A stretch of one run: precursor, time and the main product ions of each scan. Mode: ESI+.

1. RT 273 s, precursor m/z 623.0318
623.0321 ... 999
540.0040 ... 893
477.9850 ... 339
558.0154 ... 327
393.9627 ... 194
475.9893 ... 175
455.9819 ... 165
413.9702 ... 114
415.9656 ... 111
541.0069 ... 102

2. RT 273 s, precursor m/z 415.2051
119.0573 ... 999
120.0604 ... 157
135.0549 ... 132
107.0564 ... 91
91.0220 ... 46
133.0379 ... 21

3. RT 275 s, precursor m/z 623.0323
623.0322 ... 999
540.0038 ... 988
477.9849 ... 356
558.0146 ... 307
393.9632 ... 208
475.9897 ... 197
455.9823 ... 183
413.9704 ... 137
415.9662 ... 128
331.9436 ... 103

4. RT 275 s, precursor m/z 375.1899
375.1905 ... 999
358.1873 ... 865
343.1631 ... 508
359.1902 ... 241
211.0603 ... 172
344.1665 ... 122
319.1249 ... 100
302.1213 ... 55
179.0308 ... 55
360.1881 ... 51

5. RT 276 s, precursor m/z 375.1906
358.1869 ... 999
375.1904 ... 997
343.1629 ... 650
359.1900 ... 280
211.0599 ... 196
344.1659 ... 172
319.1251 ... 116
179.0310 ... 87
302.1212 ... 70
360.1880 ... 62

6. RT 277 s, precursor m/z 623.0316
623.0314 ... 999
540.0037 ... 944
477.9854 ... 358
558.0139 ... 278
393.9641 ... 182
475.9900 ... 181
455.9836 ... 167
415.9652 ... 123
413.9699 ... 121
541.0076 ... 99

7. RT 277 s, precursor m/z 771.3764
397.1737 ... 999
398.1765 ... 252
415.1845 ... 227
399.1735 ... 70
416.1865 ... 64

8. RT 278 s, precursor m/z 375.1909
358.1872 ... 999
375.1906 ... 976
343.1631 ... 631
359.1904 ... 273
211.0602 ... 183
344.1660 ... 175
319.1251 ... 111
179.0309 ... 77
302.1216 ... 75
360.1880 ... 59

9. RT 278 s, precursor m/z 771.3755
397.1734 ... 999
415.1844 ... 354
398.1749 ... 176
399.1825 ... 86
416.1920 ... 79
70.0296 ... 68
768.5154 ... 52
120.0549 ... 45
767.5178 ... 45
189.0656 ... 44

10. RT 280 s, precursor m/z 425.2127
266.1140 ... 999
267.1170 ... 235
185.0499 ... 213
213.0472 ... 207
248.1036 ... 96
280.1310 ... 72
167.0361 ... 67
195.0346 ... 48
130.9749 ... 46
148.9873 ... 39

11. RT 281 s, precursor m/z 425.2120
266.1139 ... 999
185.0497 ... 255
213.0479 ... 208
267.1158 ... 202
248.1033 ... 134
280.1309 ... 98
167.0386 ... 91
130.9744 ... 78
195.0350 ... 56
148.9882 ... 48

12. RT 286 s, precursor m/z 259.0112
130.9751 ... 999
148.9874 ... 669
167.0014 ... 177
112.9622 ... 111
229.0468 ... 103
166.9542 ... 65
147.0913 ... 61
98.9462 ... 59
217.0594 ... 59
140.0146 ... 53

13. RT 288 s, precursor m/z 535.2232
461.1827 ... 999
533.3784 ... 468
479.1917 ... 254
462.1888 ... 205
405.1506 ... 184
532.3633 ... 156
443.1702 ... 125
263.1237 ... 122
70.0300 ... 105
369.1316 ... 95

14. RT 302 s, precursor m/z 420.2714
179.0161 ... 999
312.2419 ... 355
119.9831 ... 281
196.0441 ... 260
130.9750 ... 204
148.9875 ... 150
121.9997 ... 148
344.2147 ... 119
299.2451 ... 114
180.0212 ... 110

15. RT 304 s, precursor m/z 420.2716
179.0160 ... 999
196.0441 ... 268
312.2410 ... 260
119.9830 ... 229
130.9742 ... 195
180.0206 ... 109
148.9879 ... 108
266.2322 ... 96
121.9993 ... 89
344.2154 ... 89

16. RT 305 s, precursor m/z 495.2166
495.2161 ... 999
105.0036 ... 613
439.1540 ... 139
211.0614 ... 108
106.0068 ... 58
478.2133 ... 56
373.1719 ... 51
493.2780 ... 30
327.2798 ... 30
171.0395 ... 28

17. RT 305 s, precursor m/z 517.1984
517.1982 ... 999
515.3693 ... 141
335.1766 ... 37
130.9732 ... 26
353.2011 ... 23
171.0382 ... 20
140.0433 ... 20

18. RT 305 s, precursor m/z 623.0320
540.0037 ... 999
623.0314 ... 935
477.9849 ... 372
558.0150 ... 321
393.9636 ... 210
475.9888 ... 207
455.9836 ... 194
413.9699 ... 149
415.9651 ... 131
331.9435 ... 111

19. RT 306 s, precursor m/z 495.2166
495.2162 ... 999
105.0035 ... 532
211.0597 ... 164
439.1539 ... 156
478.2129 ... 44
374.1849 ... 41
373.1739 ... 36
106.0069 ... 35
440.1513 ... 34
475.1992 ... 29

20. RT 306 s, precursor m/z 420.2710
130.9754 ... 999
179.0156 ... 904
148.9889 ... 569
312.2411 ... 285
166.9988 ... 248
196.0434 ... 214
119.9841 ... 119
112.9615 ... 111
121.9997 ... 106
104.9713 ... 104

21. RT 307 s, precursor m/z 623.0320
540.0031 ... 999
623.0315 ... 837
477.9851 ... 424
558.0154 ... 328
393.9626 ... 257
475.9901 ... 246
455.9825 ... 211
413.9705 ... 154
415.9652 ... 149
331.9431 ... 139

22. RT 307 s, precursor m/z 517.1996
517.1986 ... 999
515.3668 ... 182
514.3553 ... 26
140.0431 ... 23
246.9685 ... 22
111.9998 ... 20
201.1004 ... 20
130.9735 ... 20

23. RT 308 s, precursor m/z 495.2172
495.2159 ... 999
105.0034 ... 488
439.1553 ... 162
211.0580 ... 97
373.1778 ... 74
479.2154 ... 55
493.3225 ... 50
140.0472 ... 41
106.0070 ... 40
374.1819 ... 35

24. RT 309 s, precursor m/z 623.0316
540.0034 ... 999
623.0315 ... 916
477.9843 ... 373
558.0152 ... 317
393.9626 ... 231
475.9891 ... 220
455.9828 ... 182
415.9655 ... 157
413.9696 ... 127
331.9446 ... 114

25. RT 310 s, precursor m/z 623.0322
540.0038 ... 999
623.0314 ... 923
477.9849 ... 397
558.0149 ... 348
393.9638 ... 245
475.9901 ... 230
455.9828 ... 228
413.9706 ... 156
415.9667 ... 132
331.9437 ... 109

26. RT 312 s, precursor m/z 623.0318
540.0038 ... 999
623.0322 ... 965
477.9852 ... 370
558.0148 ... 300
393.9630 ... 216
475.9898 ... 200
455.9823 ... 184
413.9702 ... 162
415.9662 ... 147
351.9501 ... 94

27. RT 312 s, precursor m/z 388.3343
283.2502 ... 999
132.0755 ... 702
284.2542 ... 197
388.3337 ... 173
114.0622 ... 124
150.0879 ... 73
133.0802 ... 61
88.0431 ... 46
130.9745 ... 27
84.0476 ... 25

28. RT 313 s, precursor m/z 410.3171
410.3173 ... 999
132.0755 ... 582
133.0792 ... 82
99.0135 ... 49

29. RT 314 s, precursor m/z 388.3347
283.2500 ... 999
132.0753 ... 712
284.2526 ... 210
388.3343 ... 192
114.0631 ... 85
133.0777 ... 73
150.0881 ... 61
88.0435 ... 60
95.0545 ... 40
130.9751 ... 31

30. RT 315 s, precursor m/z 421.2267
421.2273 ... 999
130.9755 ... 938
148.9880 ... 899
321.1316 ... 642
146.9577 ... 406
221.0375 ... 318
211.1224 ... 174
166.9999 ... 173
171.0422 ... 157
112.9622 ... 147

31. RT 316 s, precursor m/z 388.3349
283.2486 ... 999
132.0754 ... 760
284.2528 ... 238
388.3319 ... 162
114.0648 ... 156
150.0867 ... 75
133.0791 ... 69
148.9887 ... 63
176.9875 ... 51
88.0421 ... 48

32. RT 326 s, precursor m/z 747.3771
747.3783 ... 999
211.0613 ... 41
691.3091 ... 39
341.1972 ... 33
518.2852 ... 31
568.2858 ... 30
692.3226 ... 30
537.2911 ... 28
263.1178 ... 25
371.1632 ... 24

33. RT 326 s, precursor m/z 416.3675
297.2661 ... 999
298.2701 ... 195
130.9761 ... 49
132.0790 ... 32
414.2317 ... 29
136.0485 ... 28
309.2631 ... 27
148.9896 ... 25
117.0436 ... 24
120.0590 ... 24

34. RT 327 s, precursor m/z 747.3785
747.3746 ... 999
538.3040 ... 47
537.3101 ... 36
518.2834 ... 36
211.0619 ... 31
535.2837 ... 31
437.1864 ... 30
519.2861 ... 27
584.2565 ... 26
294.1792 ... 26

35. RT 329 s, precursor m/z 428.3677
309.2660 ... 999
310.2714 ... 210
428.3640 ... 145
324.3150 ... 88
311.2805 ... 53
339.2079 ... 48
93.0362 ... 30

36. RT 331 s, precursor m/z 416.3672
297.2658 ... 999
283.2500 ... 451
298.2715 ... 210
284.2540 ... 135
416.3652 ... 112
119.0564 ... 34

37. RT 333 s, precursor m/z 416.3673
283.2505 ... 999
297.2663 ... 834
284.2518 ... 242
298.2686 ... 211
416.3660 ... 123
119.0565 ... 55

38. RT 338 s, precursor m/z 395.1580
395.1581 ... 999
393.1874 ... 25

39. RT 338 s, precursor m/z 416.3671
311.2831 ... 999
132.0754 ... 796
312.2849 ... 228
416.3679 ... 160
114.0627 ... 82
133.0788 ... 66
150.0865 ... 60
88.0435 ... 32
313.2917 ... 26
283.2484 ... 26

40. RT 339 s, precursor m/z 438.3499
438.3492 ... 999
132.0755 ... 743
395.1568 ... 628
396.1586 ... 119
229.1368 ... 67
133.0798 ... 61
398.2404 ... 35
397.1515 ... 30
114.0622 ... 29
183.1262 ... 22

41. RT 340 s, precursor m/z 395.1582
395.1569 ... 999

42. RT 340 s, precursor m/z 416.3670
311.2831 ... 999
132.0757 ... 792
312.2856 ... 284
416.3669 ... 223
114.0625 ... 86
150.0882 ... 57
133.0785 ... 50
88.0437 ... 42
283.2491 ... 34
70.0302 ... 23

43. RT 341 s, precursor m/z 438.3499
438.3492 ... 999
395.1586 ... 751
132.0761 ... 591
396.1608 ... 246
398.2413 ... 120
229.1356 ... 73
397.1552 ... 71
114.0631 ... 63
413.1641 ... 59
133.0770 ... 47

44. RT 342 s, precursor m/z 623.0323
540.0039 ... 999
623.0316 ... 901
477.9844 ... 389
558.0156 ... 338
393.9633 ... 209
475.9896 ... 200
455.9832 ... 193
415.9680 ... 128
413.9702 ... 123
331.9432 ... 120

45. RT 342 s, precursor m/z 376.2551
145.0760 ... 999
119.0577 ... 643
159.0936 ... 610
117.0415 ... 222
131.0590 ... 204
86.0267 ... 174
376.2568 ... 125
146.0797 ... 112
160.0978 ... 100
185.1115 ... 70

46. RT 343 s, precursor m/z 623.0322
540.0042 ... 999
623.0319 ... 914
477.9857 ... 338
558.0146 ... 298
475.9893 ... 217
455.9828 ... 214
393.9631 ... 184
413.9704 ... 132
415.9670 ... 128
331.9434 ... 109

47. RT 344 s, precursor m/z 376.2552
145.0759 ... 999
119.0577 ... 799
159.0938 ... 553
117.0418 ... 226
86.0275 ... 167
131.0593 ... 161
146.0793 ... 111
160.0965 ... 107
376.2554 ... 103
120.0609 ... 96

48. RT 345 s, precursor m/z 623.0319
623.0313 ... 999
540.0037 ... 934
477.9848 ... 358
558.0150 ... 317
393.9624 ... 221
475.9893 ... 190
455.9822 ... 180
413.9709 ... 118
415.9649 ... 118
541.0070 ... 102

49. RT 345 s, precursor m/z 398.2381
398.2379 ... 999
235.1136 ... 32

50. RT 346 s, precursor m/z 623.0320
540.0033 ... 999
623.0311 ... 928
477.9856 ... 394
558.0138 ... 291
393.9637 ... 224
475.9890 ... 191
455.9828 ... 169
415.9667 ... 140
413.9698 ... 125
331.9438 ... 111

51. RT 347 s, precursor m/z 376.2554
145.0762 ... 999
119.0570 ... 761
159.0934 ... 367
374.2939 ... 302
204.1567 ... 259
376.2540 ... 214
117.0414 ... 197
187.1252 ... 153
245.0475 ... 137
146.0791 ... 124

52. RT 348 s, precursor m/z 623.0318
540.0038 ... 999
623.0314 ... 867
477.9850 ... 398
558.0148 ... 306
475.9893 ... 232
393.9633 ... 221
455.9825 ... 200
413.9702 ... 164
415.9664 ... 158
331.9437 ... 133

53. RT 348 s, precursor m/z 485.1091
485.1089 ... 999
211.0613 ... 135

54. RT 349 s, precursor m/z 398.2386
398.2380 ... 999
311.2816 ... 501
283.2551 ... 101
340.3461 ... 62

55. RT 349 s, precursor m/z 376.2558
145.0770 ... 999
119.0578 ... 473
159.0939 ... 410
374.2960 ... 189
204.1563 ... 185
117.0425 ... 141
187.1281 ... 108
160.0963 ... 101
86.0264 ... 93
376.2515 ... 92

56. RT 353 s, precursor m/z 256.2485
256.2484 ... 999
102.0607 ... 104
88.0437 ... 75
229.0428 ... 46
116.0805 ... 46
130.0950 ... 29
211.0326 ... 28
95.0557 ... 26
183.0370 ... 26
166.9991 ... 23

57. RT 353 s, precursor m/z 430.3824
311.2831 ... 999
312.2855 ... 349
430.3824 ... 123
428.2435 ... 98
316.1131 ... 68
427.2368 ... 68
167.0792 ... 65
146.0907 ... 62
85.0697 ... 46
211.1264 ... 39

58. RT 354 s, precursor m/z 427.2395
311.2833 ... 999
427.2400 ... 364
312.2924 ... 110
315.1091 ... 108
301.1247 ... 96
167.0813 ... 76
168.0410 ... 73
188.9904 ... 68
146.0533 ... 48
167.0090 ... 48

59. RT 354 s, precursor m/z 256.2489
256.2485 ... 999
102.0613 ... 107
88.0438 ... 84
130.0955 ... 30
116.0770 ... 26
158.1293 ... 22
130.9744 ... 21
103.0630 ... 20
183.0350 ... 19
172.1507 ... 19

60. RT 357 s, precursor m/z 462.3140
462.3145 ... 999
350.1844 ... 171
299.0454 ... 46
351.1899 ... 46
223.0506 ... 22

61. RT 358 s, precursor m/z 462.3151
462.3134 ... 999
350.1835 ... 166
351.1875 ... 42
299.0487 ... 38
459.3583 ... 34
225.0252 ... 25
123.0180 ... 18

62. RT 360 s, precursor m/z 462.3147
462.3132 ... 999
350.1838 ... 98
225.0259 ... 39
351.1864 ... 32
459.3549 ... 22
220.0434 ... 22
300.0536 ... 20
281.0379 ... 20
299.0472 ... 20

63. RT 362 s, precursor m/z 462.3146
462.3138 ... 999
350.1854 ... 43
171.1154 ... 36
115.0066 ... 34
459.2930 ... 32
225.0229 ... 32

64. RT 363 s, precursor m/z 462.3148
462.3143 ... 999
350.1829 ... 112
459.3204 ... 65
460.3013 ... 62
299.0507 ... 52

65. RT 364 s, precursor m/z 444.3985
311.2835 ... 999
312.2855 ... 221
444.3994 ... 102
313.2860 ... 35
325.3003 ... 24
84.0477 ... 22

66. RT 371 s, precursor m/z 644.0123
641.4102 ... 999
642.4096 ... 718
283.2503 ... 499
255.2174 ... 181
311.2829 ... 151
640.5802 ... 103
641.3429 ... 100
284.2552 ... 87
256.2211 ... 84
312.2844 ... 77

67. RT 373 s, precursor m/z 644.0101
641.4079 ... 999
642.4132 ... 536
283.2501 ... 360
311.2835 ... 120
255.2186 ... 102
284.2523 ... 63
644.0114 ... 54
640.5850 ... 43
256.2247 ... 40
641.5931 ... 39

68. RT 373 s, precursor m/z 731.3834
731.3815 ... 999
520.3011 ... 111
194.9819 ... 58
714.3871 ... 56
675.3203 ... 47
644.0069 ... 28
676.3250 ... 21
677.3166 ... 21
521.2973 ... 21
715.4014 ... 15

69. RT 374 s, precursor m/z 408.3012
250.1623 ... 999
178.0982 ... 429
80.9848 ... 329
93.9946 ... 308
164.0812 ... 255
248.1444 ... 229
266.1579 ... 211
206.1331 ... 196
251.1651 ... 193
136.0475 ... 176

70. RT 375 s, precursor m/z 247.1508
124.0598 ... 999
148.0624 ... 263
120.0548 ... 170
154.0503 ... 104
98.0295 ... 79
166.0858 ... 71
149.0656 ... 61
172.0904 ... 54
103.0250 ... 51

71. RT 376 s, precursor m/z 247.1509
124.0594 ... 999
148.0617 ... 294
120.0522 ... 202
165.0899 ... 187
125.0614 ... 127
154.0486 ... 122
107.0289 ... 56
172.0908 ... 55
83.0259 ... 54

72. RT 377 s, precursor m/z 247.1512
124.0595 ... 999
148.0615 ... 275
120.0515 ... 105
125.0618 ... 91
154.0484 ... 69
165.0896 ... 68
91.0234 ... 33

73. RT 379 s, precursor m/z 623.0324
540.0031 ... 999
623.0314 ... 902
477.9852 ... 369
558.0156 ... 321
393.9633 ... 226
475.9894 ... 214
455.9822 ... 191
415.9648 ... 146
413.9699 ... 144
331.9432 ... 115

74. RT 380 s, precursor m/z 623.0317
623.0312 ... 999
540.0036 ... 952
477.9847 ... 381
558.0146 ... 338
475.9892 ... 215
393.9633 ... 214
455.9825 ... 192
415.9662 ... 136
413.9710 ... 136
331.9442 ... 117

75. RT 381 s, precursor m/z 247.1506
124.0597 ... 999
148.0616 ... 252
120.0547 ... 179
154.0491 ... 179
165.0923 ... 81
125.0580 ... 52
189.0942 ... 49
98.0292 ... 48
107.0295 ... 45
70.0280 ... 44

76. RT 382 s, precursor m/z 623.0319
540.0038 ... 999
623.0313 ... 976
477.9843 ... 388
558.0150 ... 314
393.9643 ... 237
475.9892 ... 199
455.9830 ... 197
413.9710 ... 162
415.9656 ... 137
331.9433 ... 121

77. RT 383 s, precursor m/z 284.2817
284.2809 ... 999
102.0608 ... 126
88.0441 ... 61
74.0252 ... 34
135.0923 ... 22
114.0615 ... 19
130.0967 ... 19
123.0906 ... 17
186.1617 ... 17
242.2300 ... 16

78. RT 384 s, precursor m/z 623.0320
540.0038 ... 999
623.0319 ... 907
477.9850 ... 357
558.0153 ... 315
475.9897 ... 241
393.9635 ... 228
455.9829 ... 181
413.9705 ... 139
415.9679 ... 138
541.0060 ... 104

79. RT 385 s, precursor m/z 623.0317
540.0040 ... 999
623.0322 ... 892
477.9855 ... 390
558.0142 ... 311
475.9895 ... 231
393.9634 ... 217
455.9825 ... 198
415.9660 ... 164
413.9705 ... 152
331.9428 ... 108

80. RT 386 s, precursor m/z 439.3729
437.1898 ... 999
81.0356 ... 123
124.0922 ... 62
123.0886 ... 52
109.0709 ... 51
197.0591 ... 49

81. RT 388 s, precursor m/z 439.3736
437.1893 ... 999
229.1385 ... 110
123.0897 ... 75
84.0479 ... 62
211.1277 ... 60
303.1023 ... 55
183.1293 ... 51

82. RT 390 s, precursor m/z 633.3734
194.9821 ... 999
439.3722 ... 275
633.3675 ... 105
123.0896 ... 79
440.3723 ... 74
109.0711 ... 63
176.9703 ... 53
461.3595 ... 50

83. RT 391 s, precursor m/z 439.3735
437.1873 ... 999
229.1404 ... 187
123.0867 ... 80
211.1284 ... 78
303.1100 ... 71
327.2072 ... 67
437.3113 ... 51
230.1374 ... 49
183.1283 ... 48

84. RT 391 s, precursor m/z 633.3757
194.9827 ... 999
439.3720 ... 251
461.3582 ... 123
123.0903 ... 93
633.3701 ... 71
95.0536 ... 59
440.3753 ... 43
195.9842 ... 37

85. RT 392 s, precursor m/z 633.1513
633.1495 ... 999
194.9828 ... 653
439.3734 ... 139
123.0882 ... 46
440.3770 ... 45
286.9967 ... 44
355.0616 ... 33
195.9894 ... 32
461.3495 ... 31
359.0179 ... 28

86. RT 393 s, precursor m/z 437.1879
437.1881 ... 999
123.0893 ... 114
211.1191 ... 90
326.1945 ... 74
183.1252 ... 72
435.2721 ... 64
229.1387 ... 57
81.0341 ... 52

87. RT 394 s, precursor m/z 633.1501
633.1496 ... 999
194.9827 ... 271
439.3720 ... 78
357.0581 ... 36
356.0643 ... 35
440.3732 ... 35
223.0466 ... 29
286.9950 ... 28
358.0590 ... 26
299.0529 ... 22

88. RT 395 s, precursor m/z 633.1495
633.1495 ... 999
194.9830 ... 255
439.3724 ... 56
357.0581 ... 42
355.0596 ... 41
284.9981 ... 32
223.0431 ... 31
358.0600 ... 30
356.0621 ... 27
225.0280 ... 24

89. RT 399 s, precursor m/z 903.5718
903.5709 ... 999
901.5493 ... 60
845.5364 ... 13
767.4800 ... 12
523.4683 ... 11

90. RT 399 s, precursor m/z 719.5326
187.0393 ... 999
194.9834 ... 273
385.2499 ... 192
551.5006 ... 187
127.0132 ... 132
299.2467 ... 109
717.5058 ... 69
188.0422 ... 66
523.4735 ... 59
223.1877 ... 58

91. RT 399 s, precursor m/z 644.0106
283.2495 ... 999
284.2523 ... 319
642.4212 ... 300
311.2861 ... 282
255.2184 ... 259
640.5897 ... 164
194.9829 ... 143
641.5986 ... 126
644.0172 ... 72
312.2860 ... 65

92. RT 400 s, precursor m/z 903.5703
903.5696 ... 999
901.5533 ... 143
187.0380 ... 14
523.4700 ... 12
901.4779 ... 12
845.5240 ... 10
385.2474 ... 10
846.5317 ... 10
739.4598 ... 9

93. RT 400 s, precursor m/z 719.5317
187.0398 ... 999
194.9827 ... 610
551.5049 ... 526
385.2488 ... 373
299.2455 ... 298
523.4701 ... 198
717.4887 ... 175
127.0115 ... 149
383.2318 ... 146
239.1850 ... 134

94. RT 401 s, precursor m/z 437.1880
437.1881 ... 999
229.1367 ... 138
326.2026 ... 61
303.1076 ... 60
435.2249 ... 53

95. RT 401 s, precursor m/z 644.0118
283.2512 ... 999
642.4219 ... 496
311.2815 ... 476
284.2552 ... 429
255.2164 ... 376
640.5868 ... 255
194.9844 ... 203
312.2856 ... 150
641.5905 ... 146
283.2162 ... 67

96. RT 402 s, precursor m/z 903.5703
903.5714 ... 999
901.5553 ... 233
523.4731 ... 17

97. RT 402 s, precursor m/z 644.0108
283.2504 ... 999
255.2149 ... 438
642.4243 ... 312
311.2822 ... 275
284.2530 ... 242
641.5853 ... 157
640.5836 ... 152
194.9818 ... 147
312.2875 ... 102
644.0103 ... 61

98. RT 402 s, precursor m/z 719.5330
187.0389 ... 999
194.9827 ... 460
551.5016 ... 430
299.2477 ... 189
552.5055 ... 161
717.4692 ... 152
385.2523 ... 139
188.0428 ... 118
523.4705 ... 105
145.0239 ... 91

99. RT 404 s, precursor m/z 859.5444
859.5433 ... 999
299.2441 ... 16
137.1071 ... 7
857.2006 ... 7
437.1932 ... 6

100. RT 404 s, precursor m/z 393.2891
148.9994 ... 999
393.2895 ... 244
150.0003 ... 117
121.0019 ... 56
391.2721 ... 44

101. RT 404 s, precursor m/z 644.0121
283.2509 ... 999
311.2835 ... 419
194.9823 ... 308
255.2150 ... 302
284.2554 ... 218
640.5870 ... 140
641.5931 ... 119
256.2194 ... 100
312.2861 ... 72
111.0899 ... 49

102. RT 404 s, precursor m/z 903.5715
903.5696 ... 999
901.5529 ... 656
523.4677 ... 68

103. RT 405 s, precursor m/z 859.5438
859.5443 ... 999

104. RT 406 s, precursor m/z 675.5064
369.2545 ... 999
145.0242 ... 511
127.0105 ... 282
387.2653 ... 258
108.9991 ... 220
370.2559 ... 219
111.0891 ... 207
95.0547 ... 189
97.0707 ... 185
207.1910 ... 180

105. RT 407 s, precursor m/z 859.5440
859.5440 ... 999
859.7852 ... 6

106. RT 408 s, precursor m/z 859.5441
859.5430 ... 999
857.2047 ... 6

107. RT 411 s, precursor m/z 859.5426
859.5443 ... 999
857.1829 ... 15
225.2033 ... 9

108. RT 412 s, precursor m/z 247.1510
124.0597 ... 999
148.0625 ... 297
165.0908 ... 105
107.0307 ... 82
154.0505 ... 82
120.0541 ... 46
125.0618 ... 33

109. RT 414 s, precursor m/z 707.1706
707.1716 ... 999
357.0595 ... 57
355.0609 ... 42
356.0616 ... 39
194.9881 ... 32
300.0506 ... 31
359.0213 ... 29
299.0529 ... 24
284.9989 ... 23
225.0264 ... 21

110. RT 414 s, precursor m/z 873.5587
873.5596 ... 999
708.1769 ... 6
707.1733 ... 6
323.0788 ... 6

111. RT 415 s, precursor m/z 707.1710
707.1705 ... 999
357.0595 ... 47
361.0155 ... 43
355.0599 ... 40
356.0602 ... 40
194.9850 ... 37
299.0495 ... 31
225.0272 ... 29
223.0473 ... 27
301.0466 ... 24

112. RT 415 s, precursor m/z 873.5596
873.5598 ... 999

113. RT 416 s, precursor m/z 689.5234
686.4400 ... 999
355.2382 ... 979
145.0245 ... 763
369.2541 ... 621
211.1866 ... 459
373.2502 ... 341
687.4453 ... 313
127.0118 ... 310
111.0882 ... 297
137.1074 ... 260

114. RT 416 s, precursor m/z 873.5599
873.5590 ... 999

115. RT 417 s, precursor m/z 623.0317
540.0042 ... 999
623.0312 ... 960
477.9846 ... 383
558.0157 ... 353
475.9900 ... 239
393.9631 ... 200
455.9818 ... 196
415.9672 ... 143
413.9706 ... 123
331.9445 ... 118

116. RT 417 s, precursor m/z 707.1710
707.1711 ... 999
355.0591 ... 69
357.0562 ... 53
194.9841 ... 43
301.0471 ... 30
299.0510 ... 29
356.0591 ... 28
223.0460 ... 27
361.0161 ... 26
431.0755 ... 25

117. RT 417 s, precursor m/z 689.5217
686.4402 ... 999
355.2382 ... 882
145.0247 ... 788
369.2554 ... 618
211.1876 ... 576
127.0118 ... 331
108.9992 ... 331
687.4459 ... 273
111.0885 ... 251
123.0894 ... 243

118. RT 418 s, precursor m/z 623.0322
540.0035 ... 999
623.0316 ... 935
477.9844 ... 401
558.0143 ... 312
393.9630 ... 251
475.9896 ... 231
455.9822 ... 221
415.9658 ... 157
413.9702 ... 154
331.9431 ... 135

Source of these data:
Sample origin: Micrococcus sp.
MS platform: impact HD
Setting: human skin isolate
Material: culture extract of skin isolate
Extract: SPE HLB, 100% MeOH elution
Medium: TSB
Dataset: Human Skin Microbiome Isolates
Accession: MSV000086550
